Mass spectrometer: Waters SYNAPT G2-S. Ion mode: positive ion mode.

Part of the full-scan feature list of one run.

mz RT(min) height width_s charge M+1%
326.087 1.24 1.9e4 20 - -
325.053 1.24 7.2e3 16 1 14
353.085 1.24 5.3e3 21 - -
150.055 1.24 4.9e3 16 - -
217.119 1.24 4.2e3 20 - -
127.039 1.24 3.8e3 16 - -
314.085 1.24 3.2e3 20 - -
112.076 1.24 2.8e3 28 - -
156.138 1.24 2.8e3 12 - -
149.022 1.24 2.7e3 20 - -
174.124 1.32 6.8e4 21 1 7
136.040 1.32 2.0e4 16 - -
144.066 1.32 8.3e3 16 - -
118.087 1.32 7.3e3 16 - -
367.063 1.32 6.1e3 20 - -
187.058 1.32 3.4e3 13 - -
199.022 1.32 2.6e3 28 - -
153.066 1.37 1.2e5 16 1 7
229.155 1.37 9.8e4 40 1 11
343.064 1.37 2.0e4 16 - -
276.144 1.37 1.6e4 16 1 13
125.024 1.37 7.7e3 12 - -
261.098 1.37 6.5e3 16 - -
173.079 1.37 4.0e3 16 - -
182.045 1.37 2.8e3 12 - -
167.032 1.37 2.2e3 28 - -
203.082 1.45 1.9e4 15 1 15
260.150 1.45 1.6e4 15 - -
182.068 1.45 1.6e4 15 - -
407.116 1.45 1.2e4 15 1 16
221.092 1.45 1.0e4 15 - -
175.087 1.45 9.2e3 15 - -
166.050 1.45 8.7e3 15 - -
218.139 1.45 7.0e3 15 - -
184.060 1.45 5.3e3 23 - -
157.077 1.45 5.2e3 15 - -
158.061 1.45 4.1e3 15 - -
341.048 1.45 3.5e3 15 - -
148.040 1.45 3.1e3 40 - -
180.981 1.45 2.8e3 28 - -
143.035 1.45 2.1e3 12 - -
136.062 1.51 1.2e4 16 - -
257.114 1.51 1.1e4 16 - -
232.064 1.51 5.4e3 12 - -
152.108 1.51 2.2e3 16 - -
183.052 1.57 5.3e4 15 - -
155.055 1.57 7.8e3 20 - -
267.003 1.57 3.2e3 12 - -
220.998 1.57 2.4e3 12 - -
262.165 1.65 1.7e4 17 - -
150.092 1.65 6.5e3 17 - -
244.062 1.65 2.4e3 25 - -
167.057 1.71 3.7e5 13 - -
290.160 1.71 1.2e5 12 1 14
239.100 1.71 6.2e4 22 - -
120.081 1.71 5.4e4 17 1 9
252.073 1.71 3.1e4 17 - -
227.103 1.71 1.3e4 20 - -
249.085 1.71 1.3e4 17 - -
103.055 1.71 6.5e3 20 - -
116.071 1.71 4.3e3 46 - -
223.107 1.71 4.3e3 29 - -
206.082 1.71 4.2e3 34 - -
213.074 1.71 4.1e3 29 - -
209.092 1.71 3.8e3 24 - -
112.076 1.71 3.7e3 22 - -
178.123 1.71 3.6e3 29 - -
626.282 1.71 3.5e3 13 - -
251.102 1.71 2.6e3 22 - -
316.098 1.71 2.5e3 17 - -
375.224 1.71 2.1e3 17 - -
180.088 1.79 1.6e5 17 - -
197.067 1.79 1.7e4 21 - -
221.092 1.79 1.3e4 17 - -
401.141 1.79 1.1e4 34 1 19
129.055 1.79 1.0e4 17 - -
136.062 1.79 9.8e3 21 - -
256.118 1.79 8.3e3 17 - -
175.087 1.79 7.6e3 22 - -
164.108 1.79 6.8e3 13 - -
212.091 1.79 4.5e3 29 - -
204.066 1.79 4.2e3 24 - -
138.092 1.79 3.7e3 53 - -
224.091 1.79 3.5e3 29 - -
220.061 1.79 3.2e3 12 - -
222.076 1.79 3.0e3 37 - -
182.118 1.79 2.7e3 21 - -
126.055 1.79 2.5e3 12 - -
222.113 1.79 2.5e3 24 - -
165.066 1.79 2.4e3 20 - -
231.084 1.85 1.9e5 13 - -
132.045 1.85 6.1e4 12 - -
180.066 1.85 3.9e4 17 - -
378.079 1.85 2.5e4 21 1 31
218.043 1.85 2.0e4 17 - -
240.123 1.85 1.6e4 17 - -
206.044 1.85 9.5e3 22 - -
248.094 1.85 9.0e3 21 - -
184.097 1.85 8.4e3 13 - -
194.118 1.85 7.8e3 17 - -
